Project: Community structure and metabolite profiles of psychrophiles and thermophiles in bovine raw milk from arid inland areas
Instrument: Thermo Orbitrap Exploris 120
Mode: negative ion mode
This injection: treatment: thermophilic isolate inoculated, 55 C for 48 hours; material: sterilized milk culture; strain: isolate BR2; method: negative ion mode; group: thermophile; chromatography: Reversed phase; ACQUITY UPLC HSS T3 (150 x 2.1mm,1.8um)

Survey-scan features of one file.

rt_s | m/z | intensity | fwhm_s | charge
400 | 323.260 | 8.7e4 | 3 | -
400 | 914.720 | 6.2e4 | 5 | -
401 | 857.176 | 9.0e4 | 2 | -
401 | 111.020 | 4.5e4 | 2 | -
401 | 921.189 | 1.6e5 | 3 | -
401 | 889.183 | 8.7e4 | 2 | 2
401 | 901.081 | 7.3e4 | 3 | -
401 | 379.235 | 6.9e4 | 11 | -
401 | 903.077 | 6.7e4 | 1 | -
401 | 697.387 | 6.0e4 | 8 | -
401 | 516.221 | 5.1e4 | 10 | -
402 | 985.704 | 9.4e4 | 3 | -
402 | 451.312 | 6.3e4 | 3 | -
402 | 920.212 | 1.2e5 | 4 | -
402 | 641.202 | 6.2e4 | 9 | -
402 | 539.076 | 5.7e4 | 4 | -
402 | 986.759 | 5.2e4 | 2 | -
402 | 657.122 | 7.4e4 | 22 | -
403 | 377.305 | 1.5e5 | 18 | -
403 | 150.010 | 1.1e5 | 2 | -
403 | 965.090 | 9.3e4 | 3 | -
403 | 875.679 | 8.5e4 | 5 | -
403 | 211.047 | 8.3e4 | 2 | -
403 | 772.457 | 8.0e4 | 6 | -
403 | 533.317 | 5.9e4 | 2 | -
403 | 151.007 | 8.9e4 | 1 | -
403 | 623.259 | 8.8e4 | 12 | -
403 | 686.426 | 6.1e4 | 6 | -
403 | 614.539 | 5.2e4 | 3 | -
404 | 660.460 | 1.4e5 | 2 | -
404 | 856.663 | 6.6e4 | 3 | -
404 | 821.567 | 1.1e5 | 5 | -
404 | 563.224 | 8.3e4 | 14 | -
404 | 270.217 | 7.1e4 | 2 | -
404 | 372.159 | 8.3e4 | 17 | -
404 | 323.173 | 8.0e4 | 2 | -
404 | 855.662 | 1.4e5 | 14 | -
404 | 620.427 | 9.6e4 | 3 | -
404 | 524.095 | 8.5e4 | 3 | -
404 | 754.500 | 7.5e4 | 2 | -
405 | 521.176 | 8.5e4 | 8 | -
405 | 631.305 | 8.5e4 | 3 | -
405 | 404.311 | 1.4e5 | 6 | -
405 | 648.094 | 1.4e5 | 45 | -
405 | 533.142 | 8.9e4 | 4 | -
405 | 487.402 | 1.4e5 | 12 | -
405 | 524.335 | 1.2e5 | 2 | -
405 | 670.456 | 1.1e5 | 4 | -
405 | 721.246 | 1.1e5 | 2 | -
405 | 874.665 | 1.0e5 | 7 | -
405 | 179.057 | 8.7e4 | 16 | -
405 | 383.072 | 8.1e4 | 23 | -
406 | 611.117 | 1.8e5 | 27 | -
406 | 888.682 | 1.0e5 | 4 | -
406 | 482.334 | 1.0e5 | 8 | -
406 | 793.399 | 1.5e5 | 18 | -
406 | 283.171 | 1.4e5 | 2 | -
406 | 347.012 | 9.4e4 | 7 | -
406 | 750.542 | 8.5e4 | 2 | -
406 | 985.202 | 1.8e5 | 3 | -
406 | 256.237 | 1.4e5 | 8 | -
406 | 327.291 | 1.3e5 | 7 | -
406 | 579.145 | 1.2e5 | 15 | -
406 | 617.158 | 1.2e5 | 2 | -
406 | 855.598 | 1.2e5 | 9 | -
406 | 410.248 | 8.8e4 | 4 | -
407 | 112.986 | 1.2e5 | 15 | -
407 | 762.537 | 9.8e4 | 2 | -
407 | 588.329 | 9.4e4 | 4 | -
407 | 824.581 | 1.5e5 | 11 | -
407 | 508.351 | 1.2e5 | 14 | -
407 | 795.554 | 1.0e5 | 8 | -
407 | 397.370 | 1.8e5 | 16 | -
407 | 903.593 | 1.4e5 | 8 | -
407 | 411.386 | 1.4e5 | 6 | -
407 | 849.651 | 1.4e5 | 7 | -
407 | 736.528 | 1.3e5 | 5 | -
407 | 716.161 | 1.3e5 | 23 | -
407 | 718.534 | 1.0e5 | 4 | -
407 | 632.172 | 1.0e5 | 14 | -
407 | 829.583 | 9.9e4 | 7 | -
407 | 715.131 | 9.7e4 | 2 | -
407 | 591.465 | 1.5e5 | 9 | -
407 | 735.983 | 1.1e5 | 1 | -
407 | 439.417 | 1.0e5 | 8 | -
407 | 903.209 | 9.1e4 | 3 | -
408 | 860.694 | 1.6e5 | 16 | -
408 | 576.432 | 1.6e5 | 1 | -
408 | 706.477 | 1.4e5 | 7 | -
408 | 172.958 | 1.2e5 | 10 | -
408 | 734.572 | 9.2e4 | 3 | -
408 | 622.193 | 8.9e4 | 2 | -
408 | 848.652 | 1.5e5 | 8 | -
408 | 313.276 | 1.3e5 | 7 | -
408 | 471.386 | 1.3e5 | 16 | -
408 | 760.522 | 1.1e5 | 7 | -
408 | 783.506 | 1.5e5 | 4 | -
408 | 682.513 | 1.1e5 | 3 | -
408 | 943.569 | 9.6e4 | 4 | -
408 | 272.972 | 7.8e4 | 3 | -
